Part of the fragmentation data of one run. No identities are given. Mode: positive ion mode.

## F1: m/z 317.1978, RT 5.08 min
188.9617   6%
203.1057   16%
205.1560   20%
234.0196   20%
235.1624   21%
235.2234   3%
242.1520   14%
245.8692   16%
247.9357   16%
259.1601   13%
263.2278   14%
264.2327   10%
279.2267   12%
282.2772   12%
297.1330   12%
298.2693   16%
315.1363   15%
315.2250   100%

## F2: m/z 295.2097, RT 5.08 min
121.0993   15%
133.0992   15%
136.1581   6%
160.1326   100%
161.1371   13%
163.1386   23%
163.1691   13%
178.0919   21%
181.1506   17%
182.1616   14%
235.9136   21%
248.1739   13%
255.0636   17%
271.9667   19%
275.1918   12%
276.2292   18%
293.1737   17%
293.2415   31%

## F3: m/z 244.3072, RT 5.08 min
185.8239   12%
192.1311   22%
194.1165   82%
196.8287   71%
203.1029   61%
225.1475   86%
226.2505   76%
235.0647   100%

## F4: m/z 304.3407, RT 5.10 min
149.0545   64%
162.1008   60%
220.1627   44%
236.9078   32%
256.2674   100%
257.2737   48%
261.0887   45%
266.3002   40%
268.2715   45%
286.2289   45%
286.2694   44%
287.2733   50%

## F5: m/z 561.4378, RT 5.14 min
134.9951   45%
153.0848   67%
157.0889   91%
188.0875   67%
235.7914   92%
249.1372   64%
250.1558   45%
257.1334   67%
291.1444   64%
304.1258   56%
335.1428   58%
363.2078   67%
367.2574   73%
369.2122   86%
377.2304   88%
404.2263   48%
405.2190   59%
413.1639   79%
420.2840   56%
421.2758   55%
432.2749   56%
462.2905   50%
472.8873   47%
484.3614   56%
489.2738   48%
494.8968   50%
500.9928   65%
502.7713   73%
516.2942   61%
527.1970   59%
527.3432   50%
528.2849   56%
541.3386   55%
543.2104   68%
544.3425   56%
559.3191   100%

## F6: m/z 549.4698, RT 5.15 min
115.9549   45%
133.0648   56%
142.8936   51%
143.1029   48%
151.1119   60%
157.0814   56%
167.0964   45%
195.0991   42%
217.1442   47%
235.1503   61%
241.1098   42%
250.1527   60%
269.2077   54%
282.1436   43%
291.1546   47%
292.1060   49%
347.1892   46%
359.2411   43%
360.2410   61%
370.2261   61%
396.1425   52%
440.2583   55%
448.2519   52%
454.7325   49%
485.2025   44%
493.1367   45%
527.0006   51%
531.1653   47%
531.3579   56%
532.0232   48%
532.2986   57%
533.1068   46%
538.5046   49%
546.3575   60%
547.2804   67%
547.3572   100%

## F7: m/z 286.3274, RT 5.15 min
100.0756   34%
113.0571   49%
114.0579   32%
122.9632   17%
134.9951   52%
154.9689   12%
192.0981   50%
199.0599   28%
205.1925   40%
215.1988   44%
215.2659   10%
226.2462   52%
229.1208   52%
232.9525   55%
240.0944   26%
243.0601   40%
244.9965   57%
245.0806   42%
253.9401   50%
256.1357   76%
267.1907   51%
268.2627   100%
269.2600   45%

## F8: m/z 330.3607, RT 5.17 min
97.1003   5%
109.0949   6%
112.0734   5%
159.1354   5%
167.0784   5%
186.1225   7%
189.1122   6%
200.1140   6%
211.2085   19%
218.8745   5%
228.2365   6%
229.2188   8%
263.2602   5%
264.2692   13%
266.2628   7%
268.1314   7%
270.1716   5%
271.9635   6%
274.1433   5%
275.1919   5%
275.2579   5%
276.2738   6%
282.2773   6%
283.1303   5%
290.7982   6%
292.2613   11%
294.2791   100%
295.2821   28%
295.3342   5%
296.2788   6%
300.2485   6%
303.7338   5%
312.2908   13%
312.6793   7%
313.0382   7%
313.2943   9%

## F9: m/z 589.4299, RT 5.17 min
125.0927   32%
135.0876   26%
140.0913   30%
148.0796   34%
153.0897   69%
163.1488   37%
213.1132   98%
214.1114   28%
218.1480   31%
227.1239   36%
245.1444   28%
261.1177   38%
261.1498   35%
334.2363   30%
338.9489   28%
349.1680   37%
366.1905   30%
374.2106   40%
383.2040   34%
384.2161   33%
384.2496   27%
397.2118   30%
397.2328   31%
401.2135   100%
402.2232   29%
415.2338   51%
417.2314   29%
426.8192   33%
520.5934   29%
524.7146   32%
535.2814   31%
554.3080   49%
571.3135   92%
572.2846   28%
572.3253   45%
586.2488   33%

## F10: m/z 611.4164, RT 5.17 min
117.0652   62%
125.0971   100%
171.1068   94%
207.1409   40%
209.1531   71%
223.1754   46%
231.0795   70%
249.1717   78%
265.1392   57%
266.1737   49%
268.8943   81%
270.9734   68%
279.1936   89%
303.2346   40%
329.1776   70%
339.2677   67%
387.0551   59%
401.2794   76%
407.2601   43%
452.1733   56%
453.2444   54%
461.2472   64%
461.3241   65%
474.2164   76%
479.2950   71%
481.1088   65%
530.6242   49%
548.2628   51%
559.6799   67%
563.1355   49%
567.3266   64%
573.3851   65%
594.8505   62%
607.4218   46%
609.3146   60%
609.3577   62%

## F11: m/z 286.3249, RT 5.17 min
131.0025   17%
144.0972   4%
186.0247   19%
203.0519   13%
215.0528   11%
217.0796   21%
225.1445   9%
240.2393   15%
250.1432   15%
259.1601   18%
268.2609   100%
269.2633   10%
271.1864   17%

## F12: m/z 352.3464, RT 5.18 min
177.1241   41%
208.0783   100%
209.1474   85%
250.9652   26%
293.1678   87%
301.1007   74%
305.2128   59%
309.1009   89%
332.2967   85%
335.2228   33%
350.1949   85%
350.3103   35%
350.3550   57%

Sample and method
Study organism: Homo sapiens
MS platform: maXis
Study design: Skin swabs from many body sites of two healthy volunteers were analysed by LC-MS/MS to map the molecular composition of the skin surface in 3D. Beauty products used by the subjects and blanks are also included.
Preparation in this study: Moist swabs (50% ethanol), extracted in ethanol-water (1:1); reverse-phase C18 LC, ESI positive, Bruker maXis Impact MS/MS.
Data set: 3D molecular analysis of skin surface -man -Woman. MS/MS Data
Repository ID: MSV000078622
